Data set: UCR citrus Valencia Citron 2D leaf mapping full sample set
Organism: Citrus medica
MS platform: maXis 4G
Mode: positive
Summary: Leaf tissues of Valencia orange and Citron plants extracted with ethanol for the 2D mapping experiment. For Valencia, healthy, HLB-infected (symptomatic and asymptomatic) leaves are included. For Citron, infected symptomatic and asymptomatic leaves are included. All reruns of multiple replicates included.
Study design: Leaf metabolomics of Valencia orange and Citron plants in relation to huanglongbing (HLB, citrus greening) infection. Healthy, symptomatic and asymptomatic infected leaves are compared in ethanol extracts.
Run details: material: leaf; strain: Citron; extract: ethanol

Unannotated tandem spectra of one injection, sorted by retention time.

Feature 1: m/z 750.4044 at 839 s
147.1166:95 203.0616:111 305.0853:76 315.0073:89 364.9253:84 441.2271:89 471.1474:106 693.3383:125 694.3547:154 695.3337:130 709.3792:999 710.3869:165 711.4003:306 712.3752:173

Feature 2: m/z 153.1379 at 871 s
109.0746:50 153.1380:999

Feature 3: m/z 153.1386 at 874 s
113.1081:82 153.1378:999

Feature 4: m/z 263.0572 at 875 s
121.9662:456 123.9616:110 128.9529:94 138.9912:102 144.9821:724 165.9857:106 179.0088:122 181.0041:999 183.0012:295 190.9977:205 202.0253:98 204.0193:610 205.0283:106 206.0153:240

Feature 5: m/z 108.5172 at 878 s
87.0052:125 88.0006:101 89.0048:152 93.9604:117 97.0057:101 98.0123:999 100.0151:152 106.0108:78

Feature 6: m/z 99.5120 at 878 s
74.9353:30 78.9978:26 80.8709:22 83.9983:17 88.0037:392 89.0032:86 92.9499:23 97.0094:999 98.0073:289

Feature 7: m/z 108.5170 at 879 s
97.0100:138 98.0136:999 100.9437:90 101.0060:27 106.0176:78

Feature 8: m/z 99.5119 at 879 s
74.9394:23 79.0012:46 88.0037:433 88.9980:46 92.9471:31 97.0090:999 97.0462:11 97.0723:22 97.1100:23 98.0059:173

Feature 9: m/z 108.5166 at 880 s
80.9316:142 86.0061:288 87.0036:999 96.0087:899 97.0076:171 98.0128:690 98.9401:203 99.0130:124 105.0146:96 107.0112:117

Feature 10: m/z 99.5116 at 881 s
74.9344:16 75.9247:16 78.9975:52 79.0176:24 87.0051:65 88.0032:349 89.0028:132 90.9459:38 92.9427:31 96.0105:80 97.0090:999 98.0063:127

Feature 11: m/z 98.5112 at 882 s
78.9821:24 86.0062:28 87.0029:999 88.0042:141 88.0224:71 90.9683:17 96.0077:476 97.0089:357

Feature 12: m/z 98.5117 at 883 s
76.9988:25 77.9986:181 81.9391:23 84.9913:39 86.0058:112 87.0039:929 87.1234:37 88.0031:58 88.0223:35 88.9512:26 90.9478:38 95.0149:57 96.0086:999 97.0099:165

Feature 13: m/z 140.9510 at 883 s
90.9458:74 92.9635:31 98.9767:54 99.0918:52 106.9408:60 111.9691:41 113.9628:72 116.9854:222 117.9462:37 118.0261:34 126.9873:38 131.0343:40 134.9958:42 140.9507:999

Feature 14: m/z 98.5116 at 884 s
77.9989:50 84.9433:14 86.0064:19 87.0036:999 87.0964:19 88.0082:31 88.0209:35 90.9455:28 95.9587:24 96.0088:769 97.0091:178

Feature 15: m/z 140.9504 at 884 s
90.9482:113 97.9682:43 98.9727:131 112.9713:58 113.9632:138 115.9807:48 116.9838:52 118.9432:58 125.9604:45 129.9802:62 131.9519:95 133.9472:69 134.9968:103 140.9505:999

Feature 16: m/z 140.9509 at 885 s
90.9497:50 92.9484:52 98.9757:189 99.0236:52 99.9521:84 106.0306:68 113.9624:64 116.9451:60 116.9841:112 118.1400:60 128.9479:96 131.9742:152 134.9564:66 140.9496:999

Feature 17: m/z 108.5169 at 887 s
77.9956:90 86.0057:94 87.0033:999 90.9457:17 95.0096:106 96.0087:590 97.0283:89 98.0128:170 99.9478:41 100.9434:22 104.0171:45 104.0367:26 105.0121:93 106.0335:209

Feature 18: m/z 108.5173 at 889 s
77.9999:84 86.0069:230 87.0048:999 90.9487:46 95.0087:23 96.0086:470 96.1193:28 97.0297:289 104.9952:19 106.0336:51 107.0094:33

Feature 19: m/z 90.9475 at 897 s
77.9414:97 77.9985:280 81.9362:58 81.9573:60 82.9973:73 86.0058:179 87.0043:999 87.1206:82 89.0000:65 90.9466:461

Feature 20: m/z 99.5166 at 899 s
77.9930:38 78.0042:52 78.9979:35 86.0061:78 87.0039:999 87.0692:15 88.0042:95 89.0043:38 90.9481:97 95.0115:29 96.0091:482 97.0087:113 97.9506:13 98.0073:29

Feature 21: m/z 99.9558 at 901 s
74.9299:81 87.0036:999 89.0032:94 90.9456:207 96.0084:505 97.0079:247 98.0069:145
